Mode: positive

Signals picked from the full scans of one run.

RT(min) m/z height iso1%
6.32 515.545 7.5e4 -
6.32 754.987 7.4e4 93
6.32 625.391 6.1e4 28
6.32 524.299 5.6e4 36
6.32 280.174 5.3e4 -
6.32 267.943 3.6e4 -
6.32 499.581 3.3e4 -
6.32 267.648 1.8e6 24
6.32 339.291 1.2e5 18
6.32 526.300 5.8e4 52
6.32 356.529 5.5e4 49
6.33 580.292 2.5e5 -
6.33 620.435 1.8e5 25
6.33 480.310 1.7e5 18
6.33 534.291 1.6e5 17
6.33 276.654 8.0e4 29
6.34 581.365 7.1e4 27
6.34 520.327 4.5e4 -
6.34 576.409 3.3e5 23
6.34 597.281 3.6e4 28
6.35 522.355 6.3e5 18
6.35 309.625 4.7e4 29
6.35 528.320 4.2e4 41
6.35 532.383 3.6e5 21
6.35 537.340 9.7e4 22
6.35 544.337 7.6e4 20
6.35 280.657 6.2e4 28
6.35 402.356 4.9e4 19
6.36 400.344 7.5e5 17
6.36 104.108 1.1e5 4
6.37 488.357 2.8e5 19
6.37 493.312 1.6e5 23
6.37 399.250 4.7e4 -
6.37 400.546 3.4e4 8
6.37 332.332 3.2e4 23
6.37 421.233 6.5e4 15
6.38 405.261 1.8e5 17
6.38 449.289 1.8e5 25
6.38 444.332 1.3e5 20
6.38 427.305 3.8e4 -
6.38 361.235 1.1e5 17
6.39 125.987 9.2e4 3
6.40 214.090 3.5e4 -
6.44 518.257 2.4e5 15
6.44 544.573 3.5e4 -
6.44 544.337 1.0e6 20
6.44 259.634 3.6e5 21
6.44 475.212 3.0e5 -
6.44 499.285 2.4e5 45
6.44 480.816 8.2e4 -
6.44 459.245 4.7e4 -
6.44 481.819 4.4e4 -
6.44 251.645 4.1e4 35
6.44 457.204 3.3e4 -
6.45 502.291 6.0e5 18
6.45 462.298 4.6e5 18
6.45 339.291 3.8e5 17
6.45 480.530 3.3e5 20
6.45 997.554 1.2e5 45
6.45 480.705 1.2e5 -
6.45 308.294 4.0e4 18
6.45 959.603 3.9e4 43
6.45 481.715 3.2e4 -
6.45 480.310 4.6e6 38
6.45 520.306 1.5e5 50
6.46 478.277 1.9e5 42
6.46 560.311 5.4e4 21
6.46 917.592 3.3e4 43
6.47 280.657 4.2e5 23
6.47 426.359 1.6e5 20
6.47 955.539 9.1e4 43
6.47 606.307 3.7e4 24
6.47 272.666 3.4e4 38
6.47 523.361 3.6e6 14
6.47 522.589 7.4e5 17
6.47 522.768 2.6e5 35
6.47 522.883 1.7e5 -
6.47 523.885 1.2e5 -
6.47 504.344 1.1e5 21
6.47 524.021 6.8e4 -
6.47 541.328 5.7e4 53
6.47 491.309 3.3e4 57
6.48 522.359 6.4e6 -
6.48 438.301 6.1e6 -
6.48 439.304 3.2e6 12
6.48 438.511 8.2e5 17
6.48 499.302 3.3e5 44
6.48 438.676 2.8e5 -
6.48 433.202 2.5e5 15
6.48 438.781 1.9e5 -
6.48 266.284 1.9e5 15
6.48 439.686 1.4e5 -
6.48 439.798 8.8e4 -
6.48 420.287 7.4e4 20
6.48 284.295 6.0e4 17
6.48 417.236 4.4e4 19
6.48 717.942 4.3e4 73
6.48 364.260 3.9e4 16
6.48 438.893 3.4e4 -
6.48 460.281 7.1e5 15
6.48 482.361 5.2e5 18
6.48 238.627 3.3e5 20
6.48 457.271 2.8e5 44
6.48 913.530 1.2e5 41
6.48 875.583 6.2e4 39
6.48 456.219 4.2e4 -
6.49 476.246 2.0e5 14
6.51 214.920 8.4e5 -
6.51 84.960 7.0e5 -
6.52 502.303 9.9e4 -
6.52 572.371 4.2e4 26
6.53 481.315 1.9e5 -
6.53 480.532 4.7e4 5
6.53 298.347 7.7e4 19
6.53 259.634 7.1e4 -
6.53 518.257 3.9e4 -
6.54 510.355 7.9e4 20
6.55 383.206 2.8e5 14
6.55 489.280 3.6e4 32
6.57 342.336 8.4e4 19
6.62 464.315 2.6e6 20
6.62 486.294 1.6e5 18
6.62 459.219 1.3e5 15
6.62 251.636 1.2e5 22
6.62 464.532 1.2e5 15
6.62 502.263 8.7e4 18
6.62 464.703 4.5e4 19
6.63 508.377 1.4e5 21
6.63 530.358 4.6e4 23
6.63 358.368 4.5e4 19
6.64 570.353 1.3e5 22
6.64 548.369 2.7e5 22
6.64 293.662 3.7e4 29
6.65 468.310 4.8e5 16
6.65 450.296 4.1e4 18
6.65 253.633 3.7e4 24
6.66 368.352 3.1e5 25
6.66 490.290 4.3e4 19
6.67 532.339 1.8e5 20
6.68 510.354 1.0e6 20
6.68 274.656 1.1e5 24
6.68 104.108 8.5e4 -
6.68 510.585 4.7e4 5
6.70 327.252 6.9e5 12
6.70 371.276 8.2e4 17
6.70 305.269 6.4e4 16
6.70 349.295 4.8e4 -
6.71 283.227 2.1e5 -
6.71 350.325 3.6e4 20
6.72 502.260 5.8e4 18
6.72 464.315 2.1e6 18
6.72 486.294 1.3e5 16
6.72 251.636 9.5e4 22
6.72 464.532 9.0e4 11
6.72 459.219 8.8e4 16
6.72 464.703 3.2e4 11
6.73 452.313 2.4e5 18
6.79 125.987 8.6e4 -
6.80 490.330 1.2e5 21
6.85 452.315 1.2e6 19
6.85 474.294 7.9e4 20
6.85 452.530 6.1e4 7
6.85 245.635 5.7e4 24
6.85 490.262 3.4e4 21
6.86 428.373 4.2e5 21
6.88 482.326 4.2e5 18
6.88 341.307 2.3e5 17
6.88 504.307 5.7e4 20
6.88 260.638 4.2e4 29
6.90 546.353 1.3e5 21
6.90 281.662 4.6e4 -
6.91 524.372 5.0e5 18
6.91 104.107 3.7e4 5
6.99 124.088 5.0e4 -
7.00 425.215 2.1e5 17
7.00 725.554 1.0e5 35
7.00 782.565 7.0e4 37
7.01 214.920 8.2e5 -
7.01 84.960 6.9e5 -
7.01 279.096 4.0e4 -
7.02 520.275 2.0e5 17
7.02 538.244 4.1e4 23
7.02 269.643 3.5e4 28
7.03 504.307 1.3e6 17
7.03 464.315 1.1e6 17
7.03 341.307 7.3e5 17
7.03 482.546 5.8e5 17
7.03 260.641 3.7e5 22
7.03 501.298 3.1e5 47
7.03 482.722 2.3e5 -
7.03 963.638 2.0e5 40
7.03 482.834 1.7e5 46
7.03 477.230 1.5e5 17
7.03 310.310 7.5e4 18
7.03 461.265 7.4e4 19
7.03 493.312 5.7e4 36
7.03 504.533 4.9e4 3
7.03 464.532 4.7e4 6
7.03 483.999 3.9e4 -
7.03 985.612 3.8e4 52
7.03 482.328 5.2e6 46
7.05 524.376 5.6e6 -
7.05 525.376 3.5e6 16
7.05 524.603 8.2e5 18
7.05 522.322 2.8e5 50
7.05 524.902 2.3e5 -
7.05 525.901 1.6e5 -
7.05 526.042 9.5e4 -
7.05 526.177 4.9e4 -
7.05 514.333 3.4e4 63
7.06 524.785 2.8e5 47
7.06 282.164 1.1e5 -
7.06 506.360 1.0e5 22
7.06 627.472 6.0e4 25
7.06 525.019 3.3e4 -
7.06 281.666 4.8e5 23
7.06 543.344 1.5e5 49
7.07 546.353 2.4e6 23
7.07 562.327 1.3e5 22
7.07 546.593 9.7e4 8
7.07 487.279 8.9e4 20
7.07 608.324 7.0e4 23
7.09 104.107 9.3e4 5
7.13 508.341 5.8e5 19
7.13 530.321 6.4e4 22
7.15 572.368 1.6e5 22
7.15 125.987 4.9e4 4
7.15 550.388 5.9e5 23
7.15 294.673 4.1e4 33
7.20 341.178 5.9e4 17
7.21 303.231 3.3e5 16
7.22 466.336 5.5e6 -
7.22 735.417 3.6e4 37
7.22 461.234 1.0e5 17
7.23 467.336 3.1e6 22
7.23 488.312 1.7e6 15
7.23 466.549 7.8e5 -
7.23 466.718 3.3e5 -
7.23 252.643 2.3e5 21
7.23 466.827 2.3e5 -
7.23 294.315 2.3e5 16
7.23 485.302 2.2e5 50
7.23 504.280 1.4e5 16
7.23 467.827 1.3e5 -
7.23 931.647 8.2e4 44
7.23 445.269 6.9e4 19
7.23 969.593 6.6e4 48
7.23 312.327 6.2e4 18
7.23 448.318 5.9e4 -
7.23 468.003 5.2e4 -
7.23 488.538 5.1e4 3
7.23 466.942 4.5e4 -
7.23 522.248 3.6e4 23
7.23 392.291 3.5e4 19
7.23 469.113 3.4e4 -
7.23 477.314 3.2e4 42
7.25 508.373 1.8e5 20
7.25 510.391 2.0e5 20
7.26 456.404 9.1e4 24
7.26 532.379 8.6e4 20
7.27 725.554 1.4e5 -
7.27 526.314 2.7e5 17
7.28 548.296 5.1e4 21
7.31 492.345 7.7e5 18
7.31 514.328 6.4e4 21
7.31 492.572 3.2e4 -
7.41 496.339 5.2e4 20
7.41 735.415 4.1e4 37
7.42 514.327 5.4e4 22
7.43 492.345 5.3e5 17
7.43 538.386 5.3e4 25
7.46 329.246 1.8e6 19
7.46 367.194 2.1e5 17
7.46 725.554 1.7e5 31
7.46 311.236 1.2e5 18
7.46 373.210 1.2e5 19
7.46 385.167 9.4e4 20
7.46 804.548 4.1e4 37
7.46 780.549 3.9e4 31
7.46 351.217 3.6e4 32
7.46 828.548 3.6e4 43
7.48 480.346 5.1e4 22
7.51 84.960 6.3e5 -
7.51 214.090 4.1e4 11
7.54 237.222 4.2e4 -
7.55 742.501 6.0e5 35
7.56 714.468 8.6e5 41
7.56 473.193 6.8e5 18
7.56 307.130 1.9e5 13
7.56 368.199 3.8e4 39
7.56 714.737 3.8e4 12
7.56 455.180 3.7e4 21
7.57 735.398 7.5e5 34
7.57 719.805 1.6e5 -
7.57 721.218 3.3e4 -
7.57 719.696 4.1e5 21
7.57 719.910 1.3e5 28
7.57 720.042 1.0e5 54
7.58 719.426 5.5e6 59
7.58 741.403 1.1e5 -
7.58 327.216 3.4e4 -
7.58 717.409 7.6e5 32
7.58 343.196 1.6e5 16
7.59 305.248 4.3e6 22
7.59 782.565 7.0e5 37
7.59 287.239 5.3e5 -
7.59 361.165 1.8e5 18
7.59 269.227 1.8e5 -
7.59 810.596 1.4e5 -
7.59 780.551 1.2e5 35
7.59 828.550 1.2e5 42
7.59 305.565 9.7e4 32
7.59 778.534 9.3e4 37
7.59 288.239 8.7e4 10
7.59 221.154 8.1e4 13
7.59 832.578 7.4e4 -
7.59 235.169 4.6e4 19
7.59 725.554 5.7e5 33
7.59 703.577 4.6e5 35
7.59 760.586 3.7e5 35
7.59 804.549 1.6e5 37
7.59 349.211 1.4e5 18
7.59 830.565 1.3e5 35
7.59 786.600 8.5e4 34
7.59 752.521 4.9e4 35
7.59 270.279 4.1e4 18
7.59 768.578 3.7e4 30
7.60 758.567 6.2e4 31
7.60 788.615 5.1e4 36
7.60 480.346 4.8e5 19
7.60 502.327 5.8e4 22
7.61 282.281 3.4e4 20
7.62 368.426 8.5e4 23
7.62 313.273 3.3e4 19
7.66 331.263 3.3e5 18
7.69 782.565 1.1e6 38
7.69 725.554 1.0e6 33
7.69 263.237 8.8e5 13
7.69 808.582 4.2e5 34
7.69 830.566 2.7e5 36
7.69 245.227 2.1e5 16
7.69 810.596 2.0e5 29
7.69 828.550 1.9e5 40
7.69 780.551 1.9e5 33
7.69 778.534 1.6e5 35
7.69 832.578 1.1e5 29
7.69 756.551 9.0e4 31
7.69 752.521 8.4e4 31
7.69 768.579 5.4e4 32
7.69 281.247 4.7e4 -
7.69 782.851 3.7e4 6
7.69 725.830 3.5e4 7
7.69 319.194 3.4e4 17
7.69 804.549 3.8e5 37
7.69 337.169 1.8e5 17
7.69 754.532 4.9e4 30
7.69 469.229 3.8e4 17
7.69 325.210 3.4e4 16
7.69 447.248 3.3e4 19
7.69 854.565 3.2e4 45
7.74 313.276 1.4e5 17
7.79 510.354 2.0e5 20
7.79 532.355 5.7e4 -
7.79 282.222 2.9e5 17
7.80 574.382 4.5e4 25
7.81 552.401 8.4e4 25
7.81 331.262 3.9e4 21
7.83 339.290 7.0e4 21
7.83 357.299 4.2e4 21
7.83 536.371 1.3e5 -
7.83 558.353 5.2e4 25
7.83 537.362 3.3e4 -
7.85 307.264 2.3e5 17
7.85 363.182 6.1e4 20
7.87 196.171 1.9e5 -
7.87 198.185 6.9e4 -
7.88 539.349 5.1e4 25
7.90 532.382 4.8e4 26
7.91 90.508 4.2e4 -
7.92 139.987 1.1e5 -
7.92 576.410 4.9e4 -
7.93 141.984 3.7e4 16
7.98 494.586 1.1e5 20
7.98 538.326 7.3e4 21
7.98 494.763 4.2e4 12
7.98 494.363 2.4e6 22
7.98 516.344 8.2e5 18
8.02 520.378 4.4e5 19
8.02 675.542 1.3e5 31
8.02 542.357 1.2e5 21
8.02 333.279 4.4e4 20
8.03 406.329 1.0e5 20
8.03 338.342 8.0e4 20
8.13 546.391 3.9e4 26
8.14 449.288 4.3e4 20
8.14 701.558 5.8e4 -
8.14 493.312 4.7e4 -
8.14 537.341 4.2e4 -
8.15 804.549 1.7e6 38
8.15 782.569 1.5e6 42
